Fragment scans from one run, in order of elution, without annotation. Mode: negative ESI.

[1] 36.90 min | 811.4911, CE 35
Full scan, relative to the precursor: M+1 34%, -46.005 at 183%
m/z 545.670 (100)
m/z 608.203 (68)

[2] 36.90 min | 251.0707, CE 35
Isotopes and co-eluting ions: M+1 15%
m/z 206.105 (21)
m/z 207.098 (92)
m/z 208.153 (86)
m/z 222.086 (93)
m/z 223.134 (100)

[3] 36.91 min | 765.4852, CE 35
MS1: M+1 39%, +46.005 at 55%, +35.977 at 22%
m/z 721.346 (100)

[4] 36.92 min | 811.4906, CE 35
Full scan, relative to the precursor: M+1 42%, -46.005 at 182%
m/z 405.463 (25)
m/z 450.795 (34)
m/z 589.746 (41)
m/z 622.145 (100)
m/z 791.124 (34)
m/z 791.851 (56)
m/z 793.178 (44)
m/z 793.793 (40)

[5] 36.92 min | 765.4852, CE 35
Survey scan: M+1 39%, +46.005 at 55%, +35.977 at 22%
m/z 721.391 (100)
m/z 722.377 (55)

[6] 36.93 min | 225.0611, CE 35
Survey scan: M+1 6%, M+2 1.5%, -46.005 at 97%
m/z 178.458 (13)
m/z 179.099 (100)

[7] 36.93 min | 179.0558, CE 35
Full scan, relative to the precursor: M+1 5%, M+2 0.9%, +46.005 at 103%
m/z 71.094 (6)
m/z 84.978 (1)
m/z 87.117 (7)
m/z 88.982 (49)
m/z 99.009 (3)
m/z 101.055 (5)
m/z 113.107 (11)
m/z 116.979 (5)
m/z 118.985 (29)
m/z 125.028 (4)
m/z 130.971 (20)
m/z 141.056 (4)
m/z 143.018 (52)
m/z 148.986 (6)
m/z 159.083 (6)
m/z 161.039 (100)

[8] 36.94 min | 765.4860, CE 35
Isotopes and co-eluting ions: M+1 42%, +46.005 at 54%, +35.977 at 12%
m/z 721.333 (100)

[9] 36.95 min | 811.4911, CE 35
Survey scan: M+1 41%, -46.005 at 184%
m/z 312.472 (75)
m/z 649.460 (100)
m/z 700.515 (84)

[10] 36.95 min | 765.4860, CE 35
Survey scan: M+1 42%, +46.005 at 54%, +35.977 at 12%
m/z 721.641 (91)
m/z 722.380 (100)

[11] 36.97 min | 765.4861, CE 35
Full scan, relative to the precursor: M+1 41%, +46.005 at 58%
m/z 721.356 (100)

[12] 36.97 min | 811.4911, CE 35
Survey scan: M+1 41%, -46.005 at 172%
m/z 300.968 (68)
m/z 405.487 (100)
m/z 575.136 (95)
m/z 677.183 (91)

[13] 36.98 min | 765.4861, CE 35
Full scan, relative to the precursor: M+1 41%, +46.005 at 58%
m/z 721.534 (80)
m/z 722.423 (100)

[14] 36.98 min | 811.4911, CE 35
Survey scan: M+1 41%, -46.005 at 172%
m/z 405.910 (71)
m/z 493.675 (100)
m/z 765.973 (41)

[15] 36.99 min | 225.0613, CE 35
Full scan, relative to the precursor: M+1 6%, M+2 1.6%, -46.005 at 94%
m/z 178.998 (100)
m/z 207.124 (2)

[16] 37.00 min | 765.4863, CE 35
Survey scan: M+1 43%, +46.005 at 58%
m/z 721.376 (100)

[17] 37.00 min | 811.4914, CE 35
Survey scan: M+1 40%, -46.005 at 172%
m/z 589.866 (100)

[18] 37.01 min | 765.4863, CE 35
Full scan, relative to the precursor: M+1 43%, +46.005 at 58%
m/z 721.563 (100)
m/z 722.394 (98)

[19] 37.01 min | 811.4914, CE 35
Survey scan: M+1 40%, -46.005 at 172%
m/z 676.922 (55)
m/z 754.018 (100)
m/z 770.121 (39)

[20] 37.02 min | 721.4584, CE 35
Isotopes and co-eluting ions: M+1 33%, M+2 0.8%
m/z 299.290 (2)
m/z 300.336 (3)
m/z 325.392 (2)
m/z 342.316 (9)
m/z 356.206 (13)
m/z 367.265 (4)
m/z 382.259 (5)
m/z 396.291 (11)
m/z 398.314 (8)
m/z 412.353 (4)
m/z 420.322 (3)
m/z 424.422 (2)
m/z 438.373 (29)
m/z 452.292 (13)
m/z 455.470 (2)
m/z 494.540 (14)
m/z 495.385 (54)
m/z 508.479 (4)
m/z 509.367 (25)
m/z 512.311 (100)
m/z 526.427 (60)
m/z 537.443 (4)
m/z 551.302 (46)
m/z 565.304 (16)
m/z 568.380 (81)
m/z 580.240 (8)
m/z 582.477 (25)
m/z 592.217 (3)
m/z 607.420 (3)
m/z 608.379 (5)
m/z 624.403 (10)
m/z 648.346 (3)
m/z 660.361 (3)
m/z 664.497 (8)
m/z 677.433 (7)
m/z 703.314 (64)

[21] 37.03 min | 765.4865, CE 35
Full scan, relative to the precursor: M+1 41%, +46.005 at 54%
m/z 721.350 (100)

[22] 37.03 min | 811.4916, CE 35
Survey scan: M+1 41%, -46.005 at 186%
m/z 791.375 (100)

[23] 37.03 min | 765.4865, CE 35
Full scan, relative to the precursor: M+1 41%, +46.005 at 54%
m/z 721.485 (69)
m/z 722.362 (100)
m/z 723.169 (1)

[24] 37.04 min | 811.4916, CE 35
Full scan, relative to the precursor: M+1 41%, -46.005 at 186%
m/z 498.213 (100)
m/z 762.086 (81)

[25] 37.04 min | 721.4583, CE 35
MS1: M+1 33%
m/z 299.336 (3)
m/z 300.327 (3)
m/z 338.268 (2)
m/z 342.307 (9)
m/z 356.269 (13)
m/z 367.435 (3)
m/z 382.196 (5)
m/z 396.269 (11)
m/z 398.416 (6)
m/z 412.357 (5)
m/z 424.359 (2)
m/z 438.297 (27)
m/z 452.299 (12)
m/z 481.426 (2)
m/z 494.438 (11)
m/z 495.346 (56)
m/z 508.210 (3)
m/z 509.370 (28)
m/z 512.291 (100)
m/z 526.296 (55)
m/z 537.426 (3)
m/z 550.701 (7)
m/z 551.355 (41)
m/z 565.355 (14)
m/z 568.299 (72)
m/z 580.466 (8)
m/z 582.426 (27)
m/z 592.305 (5)
m/z 607.465 (3)
m/z 608.394 (6)
m/z 624.435 (7)
m/z 660.523 (3)
m/z 664.391 (10)
m/z 677.412 (5)
m/z 685.140 (2)
m/z 703.342 (58)

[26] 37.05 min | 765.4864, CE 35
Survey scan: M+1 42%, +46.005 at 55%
m/z 721.364 (100)

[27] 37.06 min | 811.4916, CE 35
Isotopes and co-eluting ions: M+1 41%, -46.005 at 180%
m/z 752.892 (85)
m/z 754.016 (100)

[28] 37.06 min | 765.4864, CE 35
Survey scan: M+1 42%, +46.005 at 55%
m/z 721.399 (100)
m/z 722.382 (27)

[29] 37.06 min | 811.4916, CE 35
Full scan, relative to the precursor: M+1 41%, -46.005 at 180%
m/z 593.384 (50)
m/z 696.825 (47)
m/z 794.749 (100)

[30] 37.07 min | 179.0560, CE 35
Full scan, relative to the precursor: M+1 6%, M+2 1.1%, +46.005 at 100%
m/z 71.062 (4)
m/z 87.105 (6)
m/z 88.997 (57)
m/z 99.134 (3)
m/z 100.972 (11)
m/z 106.963 (4)
m/z 113.081 (13)
m/z 117.119 (6)
m/z 118.915 (29)
m/z 124.943 (5)
m/z 131.114 (12)
m/z 134.928 (1)
m/z 140.984 (3)
m/z 143.067 (47)
m/z 149.078 (11)
m/z 159.095 (3)
m/z 160.907 (100)

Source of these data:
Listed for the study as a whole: Jatropha curcas, blank sample
MS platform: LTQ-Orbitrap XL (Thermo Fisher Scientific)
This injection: dev stage: stage 3; organism: Jatropha curcas; tissue: fruit; isolate: KDRI2022_SE15_JC0003
Dataset: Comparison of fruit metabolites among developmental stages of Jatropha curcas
